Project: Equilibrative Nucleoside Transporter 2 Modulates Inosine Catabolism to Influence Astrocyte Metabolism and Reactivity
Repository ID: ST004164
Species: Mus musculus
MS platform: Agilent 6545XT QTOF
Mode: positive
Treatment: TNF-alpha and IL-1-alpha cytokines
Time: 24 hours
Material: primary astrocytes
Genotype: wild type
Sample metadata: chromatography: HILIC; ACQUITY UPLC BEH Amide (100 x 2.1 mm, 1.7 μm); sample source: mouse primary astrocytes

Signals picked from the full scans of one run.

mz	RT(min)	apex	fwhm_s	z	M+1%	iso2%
143.154	1.67	3.2e2	9	-	-	-
130.086	1.67	7.0e2	19	-	-	-
260.185	1.67	5.8e2	13	-	-	-
560.416	1.67	4.8e2	7	-	-	-
526.337	1.67	3.2e2	6	-	-	-
134.060	1.68	6.1e2	15	-	-	-
110.059	1.68	4.2e2	14	-	-	-
181.124	1.68	3.8e2	8	-	-	-
200.037	1.69	4.1e2	10	-	-	-
82.040	1.69	3.7e2	4	-	-	-
154.085	1.69	2.9e2	6	-	-	-
156.112	1.70	3.2e2	4	-	-	-
124.076	1.72	1.0e3	18	-	-	-
250.891	1.72	3.9e2	18	-	-	-
96.044	1.72	3.2e2	3	-	-	-
251.982	1.73	5.6e2	19	-	-	-
157.086	1.73	3.1e2	4	-	-	-
449.013	1.73	3.0e2	8	-	-	-
108.080	1.75	5.7e2	17	-	-	-
450.008	1.76	3.3e2	4	-	-	-
202.106	1.77	3.9e2	12	-	-	-
241.002	1.77	5.5e2	15	-	-	-
234.917	1.77	3.4e2	7	-	-	-
209.154	1.77	2.8e2	5	-	-	-
416.968	1.77	2.8e2	4	-	-	-
226.082	1.78	1.0e3	11	-	-	-
112.095	1.78	4.3e2	25	-	-	-
90.091	1.78	3.7e2	5	-	-	-
413.264	1.78	2.6e2	6	-	-	-
196.082	1.79	7.0e2	7	-	-	-
370.106	1.79	4.9e2	10	-	-	-
132.101	1.79	3.9e2	7	-	-	-
265.003	1.79	3.1e2	12	-	-	-
105.954	1.80	5.4e2	18	-	-	-
317.200	1.81	3.6e2	2	-	-	-
183.033	1.81	2.9e2	9	-	-	-
122.043	1.82	4.2e2	10	-	-	-
118.122	1.82	5.1e2	16	-	-	-
88.076	1.82	3.4e2	9	-	-	-
152.107	1.82	3.2e2	8	-	-	-
175.001	1.82	3.1e2	5	-	-	-
102.091	1.82	3.1e2	4	-	-	-
156.112	1.82	2.9e2	4	-	-	-
93.044	1.83	7.3e2	11	-	-	-
199.192	1.83	3.1e2	9	-	-	-
139.051	1.84	1.1e3	13	-	-	-
198.196	1.84	7.9e2	5	-	-	-
110.096	1.84	7.7e2	20	-	-	-
196.143	1.84	7.0e2	23	-	-	-
70.065	1.84	4.5e2	23	-	-	-
86.070	1.84	3.8e2	7	-	-	-
143.154	1.84	3.5e2	3	-	-	-
223.977	1.85	9.2e2	19	-	-	-
180.101	1.85	3.7e2	12	-	-	-
104.071	1.86	1.1e3	35	-	-	-
189.073	1.86	6.6e2	4	-	-	-
178.133	1.86	4.9e2	17	-	-	-
83.085	1.87	5.2e2	6	-	-	-
157.133	1.87	4.1e2	4	-	-	-
211.134	1.87	3.4e2	19	-	-	-
181.124	1.87	3.4e2	4	-	-	-
449.357	1.87	3.1e2	5	-	-	-
170.118	1.87	3.1e2	4	-	-	-
226.180	1.87	2.9e2	4	-	-	-
96.922	1.87	9.1e2	3	-	-	-
272.185	1.87	6.2e2	6	-	-	-
112.076	1.87	5.9e2	7	-	-	-
253.062	1.87	4.0e2	2	-	-	-
169.133	1.87	3.8e2	16	-	-	-
166.086	1.87	3.5e2	8	-	-	-
80.948	1.88	1.0e3	3	-	-	-
231.080	1.88	7.7e2	4	-	-	-
88.022	1.88	7.6e2	10	-	-	-
427.377	1.88	7.5e2	46	-	-	-
82.945	1.88	4.7e2	2	-	-	-
85.065	1.88	3.7e2	3	-	-	-
185.165	1.88	3.1e2	4	-	-	-
399.346	1.89	1.2e3	6	-	-	-
112.895	1.89	9.9e2	2	-	-	-
246.170	1.89	8.8e2	6	-	-	-
391.284	1.89	7.0e2	2	-	-	-
244.011	1.89	5.7e2	5	-	-	-
159.059	1.89	5.5e2	2	-	-	-
250.986	1.89	4.8e2	4	-	-	-
213.068	1.89	4.6e2	3	-	-	-
345.001	1.89	3.9e2	2	-	-	-
184.025	1.89	3.9e2	8	-	-	-
123.117	1.89	3.7e2	19	-	-	-
225.035	1.89	3.6e2	2	-	-	-
239.015	1.89	3.3e2	8	-	-	-
141.010	1.90	7.9e2	3	-	-	-
118.066	1.90	7.8e2	2	-	-	-
183.996	1.90	7.8e2	3	-	-	-
425.362	1.90	7.6e2	3	-	-	-
155.070	1.90	6.8e2	35	-	-	-
165.009	1.90	6.1e2	3	-	-	-
181.999	1.90	6.1e2	4	-	-	-
343.005	1.90	5.3e2	2	-	-	-
444.055	1.91	1.1e3	5	-	-	-
711.067	1.91	1.1e3	4	-	-	-
715.061	1.91	9.9e2	3	-	-	-
448.049	1.91	8.3e2	5	-	-	-
499.056	1.91	7.1e2	7	-	-	-
497.059	1.91	6.4e2	5	-	-	-
450.045	1.91	3.2e2	3	-	-	-
713.064	1.92	1.1e3	5	-	-	-
391.052	1.92	9.2e2	10	-	-	-
393.050	1.92	8.9e2	7	-	-	-
709.070	1.92	5.0e2	4	-	-	-
442.058	1.92	5.0e2	5	-	-	-
717.059	1.92	4.6e2	4	-	-	-
501.052	1.92	6.6e2	5	-	-	-
389.055	1.92	4.5e2	7	-	-	-
395.047	1.92	4.0e2	11	-	-	-
552.058	1.94	4.3e2	10	-	-	-
553.057	1.95	3.8e2	8	-	-	-
339.048	1.95	3.0e2	8	-	-	-
554.055	1.96	3.5e2	9	-	-	-
1196.081	1.99	5.3e2	11	-	-	-
126.037	2.01	7.1e2	11	-	-	-
1194.084	2.01	5.7e2	10	-	-	-
1192.088	2.02	4.8e2	11	-	-	-
1190.090	2.02	3.1e2	8	-	-	-
124.041	2.02	8.9e2	12	-	-	-
90.060	2.03	1.2e3	12	-	-	-
1198.078	2.03	3.7e2	10	-	-	-
71.037	2.04	1.1e3	13	-	-	-
196.066	2.04	7.0e2	12	-	-	-
143.063	2.05	1.2e3	11	-	-	-
289.040	2.05	6.6e2	12	-	-	-
73.034	2.05	3.4e2	11	-	-	-
342.044	2.06	7.8e2	13	-	-	-
194.070	2.06	6.7e2	12	-	-	-
107.087	2.07	1.0e3	15	-	-	-
336.052	2.07	1.2e3	14	-	-	-
249.070	2.07	3.4e2	11	-	-	-
142.122	2.08	8.0e2	5	-	-	-
85.910	2.08	5.4e2	24	-	-	-
185.993	2.08	4.8e2	5	-	-	-
235.002	2.08	4.8e2	4	-	-	-
341.007	2.08	4.6e2	4	-	-	-
93.019	2.08	4.4e2	4	-	-	-
57.042	2.08	2.5e2	4	-	-	-
343.005	2.09	1.1e3	5	-	-	-
290.002	2.09	8.3e2	5	-	-	-
186.954	2.09	6.8e2	5	-	-	-
170.117	2.09	5.6e2	7	-	-	-
288.005	2.09	5.6e2	4	-	-	-
199.970	2.09	4.9e2	5	-	-	-
197.973	2.09	4.8e2	4	-	-	-
134.118	2.09	4.6e2	7	-	-	-
154.042	2.09	3.6e2	4	-	-	-
110.045	2.10	7.6e2	6	-	-	-
83.085	2.10	6.2e2	9	-	-	-
291.998	2.10	6.0e2	4	-	-	-
236.998	2.10	5.6e2	5	-	-	-
347.960	2.10	4.2e2	4	-	-	-
95.086	2.11	1.0e3	45	-	-	-
345.001	2.11	8.2e2	5	-	-	-
127.074	2.11	7.0e2	22	-	-	-
78.985	2.11	5.9e2	8	-	-	-
202.927	2.11	4.3e2	4	-	-	-
358.979	2.11	3.6e2	3	-	-	-
126.020	2.11	3.5e2	4	-	-	-
349.957	2.11	2.7e2	3	-	-	-
427.377	2.12	8.5e2	16	-	-	-
114.066	2.12	8.1e2	46	-	-	-
233.004	2.12	7.0e2	3	-	-	-
188.951	2.12	5.3e2	5	-	-	-
82.914	2.12	3.2e2	10	-	-	-
193.122	2.12	3.0e2	5	-	-	-
226.107	2.12	2.9e2	13	-	-	-
155.107	2.12	2.8e2	2	-	-	-
152.070	2.12	9.7e2	5	-	-	-
109.064	2.12	6.4e2	4	-	-	-
85.065	2.12	4.7e2	14	-	-	-
181.124	2.12	3.1e2	4	-	-	-
204.925	2.13	4.3e2	4	-	-	-
314.092	2.13	3.6e2	3	-	-	-
135.081	2.13	3.6e2	10	-	-	-
81.913	2.13	3.2e2	8	-	-	-
111.044	2.14	5.6e2	44	-	-	-
196.142	2.14	3.0e2	2	-	-	-
444.403	2.14	2.7e2	8	-	-	-
80.050	2.15	3.7e2	9	-	-	-
313.095	2.15	3.6e2	3	-	-	-
154.086	2.15	3.3e2	4	-	-	-
121.101	2.16	7.4e2	45	-	-	-
124.076	2.16	6.4e2	8	-	-	-
96.044	2.16	3.6e2	7	-	-	-
140.126	2.16	3.4e2	6	-	-	-
137.070	2.17	5.9e2	11	-	-	-
111.055	2.17	4.0e2	7	-	-	-
171.059	2.17	3.5e2	4	-	-	-
400.350	2.17	2.8e2	11	-	-	-
56.049	2.18	1.0e3	5	-	-	-
102.055	2.18	9.7e2	7	-	-	-
183.077	2.18	7.9e2	7	-	-	-
170.044	2.18	7.0e2	7	-	-	-
105.000	2.18	6.7e2	5	-	-	-
